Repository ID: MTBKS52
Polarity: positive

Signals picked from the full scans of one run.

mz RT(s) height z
308.105 456 3.0e1 -
426.181 456 2.8e1 -
1102.579 456 2.4e1 -
169.980 456 1.5e1 -
107.088 456 2.1e1 -
214.159 456 1.8e1 -
251.076 456 1.6e1 -
613.307 457 4.7e1 -
817.347 457 1.7e1 -
123.117 457 1.5e1 -
141.963 458 5.1e1 -
128.958 458 3.8e1 -
600.324 459 5.6e1 -
601.325 459 5.2e1 -
866.392 459 2.2e1 -
452.231 460 7.0e1 -
135.119 460 7.0e1 -
111.082 460 1.6e1 -
137.135 461 7.7e1 -
480.244 461 7.5e1 -
119.087 461 7.5e1 -
749.312 461 7.4e1 -
750.319 461 6.1e1 1
237.150 461 5.4e1 -
121.104 461 4.6e1 -
488.253 461 3.5e1 -
123.083 461 2.7e1 -
467.277 461 1.8e1 -
133.103 461 7.8e1 -
453.290 461 6.8e1 -
105.072 461 4.4e1 -
215.168 461 3.1e1 -
141.092 461 2.1e1 -
273.087 462 5.8e1 -
486.258 462 4.7e1 -
268.087 462 3.6e1 -
280.102 462 3.1e1 -
747.306 463 1.9e1 -
215.165 464 2.5e1 -
268.080 465 3.0e1 -
102.095 465 1.6e1 -
100.506 467 1.6e1 -
145.929 467 1.6e1 -
114.972 467 1.6e1 -
111.987 468 2.5e1 -
182.988 468 2.4e1 -
154.995 468 2.0e1 -
186.964 469 4.7e1 -
241.882 469 1.7e1 -
275.203 469 1.5e1 -
130.969 471 6.3e1 -
139.987 471 2.1e1 -
143.966 472 1.6e1 -
110.020 473 2.6e1 -
602.368 474 5.8e1 -
505.287 474 4.7e1 -
115.966 474 2.7e1 -
682.280 475 3.6e1 -
680.291 475 3.4e1 -
158.002 475 1.9e1 -
283.248 475 7.3e1 -
514.301 475 2.0e1 -
487.292 476 3.2e1 -
679.272 476 2.9e1 -
154.994 476 2.7e1 -
513.289 476 4.7e1 -
609.310 476 2.2e1 -
547.300 477 6.2e1 -
637.250 477 2.8e1 -
249.065 477 2.2e1 -
258.230 477 2.2e1 -
112.958 477 1.9e1 -
529.292 477 2.0e1 -
514.290 478 1.8e1 -
623.301 478 1.6e1 -
679.270 479 1.6e1 -
128.955 481 6.0e1 -
141.962 482 7.5e1 -
113.966 482 7.4e1 -
130.972 482 5.8e1 -
115.968 483 2.5e1 -
156.971 483 1.7e1 -
139.989 485 2.0e1 -
182.991 486 2.1e1 -
111.983 487 2.2e1 -
100.509 487 2.2e1 -
143.962 488 1.9e1 -
154.998 488 2.5e1 -
155.001 491 2.5e1 -
241.889 492 2.0e1 -
186.966 493 5.0e1 -
112.960 494 1.7e1 -
139.997 495 1.6e1 -
159.964 496 1.5e1 -
158.004 497 1.4e1 -
115.966 497 2.0e1 -
111.982 498 2.4e1 -
100.512 498 2.5e1 -
182.985 498 2.0e1 -
186.958 499 5.3e1 -
184.986 499 1.6e1 -
201.009 500 1.7e1 -
115.970 500 2.4e1 -
111.521 501 1.9e1 -
141.961 502 6.8e1 -
1462.034 502 1.5e1 -
128.953 503 6.9e1 -
171.997 505 1.8e1 -
110.018 506 2.3e1 -
600.343 506 1.5e1 -
241.885 507 1.8e1 -
366.156 507 1.7e1 -
241.889 509 2.2e1 -
497.329 510 1.9e1 -
143.964 510 2.4e1 -
113.059 510 1.7e1 -
186.958 511 4.6e1 -
115.965 511 2.0e1 -
100.509 511 2.0e1 -
154.997 511 3.1e1 -
169.979 511 2.4e1 -
184.984 511 1.8e1 -
117.964 511 1.4e1 -
110.020 513 3.1e1 -
201.015 513 1.5e1 -
186.962 513 4.3e1 -
115.969 513 2.3e1 -
159.967 514 1.9e1 -
158.008 516 2.3e1 -
130.968 517 5.9e1 -
111.984 518 2.7e1 -
113.062 519 2.5e1 -
139.989 520 2.9e1 -
265.108 520 2.8e1 -
111.992 521 2.0e1 -
100.511 522 2.6e1 -
112.961 522 2.4e1 -
111.522 522 1.6e1 -
186.965 523 5.6e1 -
143.962 523 1.6e1 -
139.992 524 3.0e1 -
169.980 524 1.9e1 -
186.961 525 4.9e1 -
115.969 526 2.2e1 -
182.988 527 1.7e1 -
154.997 528 2.7e1 -
128.955 528 6.1e1 1
141.963 530 7.9e1 -
130.968 530 5.7e1 -
241.888 530 2.4e1 -
115.968 531 2.3e1 -
115.972 531 2.0e1 -
158.003 532 2.2e1 -
141.961 532 6.7e1 -
143.962 532 1.6e1 -
275.206 533 5.9e1 -
257.197 533 1.6e1 -
334.242 534 2.5e1 -
154.994 536 1.9e1 -
112.963 538 2.0e1 -
111.988 539 2.8e1 -
169.980 540 1.9e1 -
139.987 541 2.6e1 -
130.967 542 5.1e1 -
139.994 542 2.4e1 -
114.972 543 1.4e1 -
111.986 543 1.9e1 -
169.984 544 2.0e1 -
113.015 544 1.5e1 -
487.110 546 5.5e1 -
323.049 546 2.2e1 -
222.053 546 2.0e1 -
406.229 546 1.6e1 -
369.180 546 7.9e1 -
366.045 546 4.7e1 -
829.284 546 3.5e1 -
247.014 546 2.0e1 -
182.993 546 1.9e1 -
265.108 546 1.7e1 -
812.323 546 1.5e1 -
440.103 547 3.0e1 -
471.253 547 2.8e1 -
247.011 547 2.3e1 -
119.051 547 2.1e1 -
441.108 547 1.7e1 -
488.266 547 4.6e1 -
489.110 547 3.3e1 -
129.056 547 2.7e1 -
102.095 547 2.5e1 -
111.984 547 2.3e1 -
127.042 547 2.2e1 -
725.231 547 1.5e1 -
488.275 548 4.9e1 -
147.071 548 4.1e1 -
100.510 549 2.3e1 -
1461.659 549 1.5e1 -
184.989 550 1.6e1 -
391.293 550 2.6e1 -
141.963 551 7.6e1 -
169.983 552 1.7e1 -
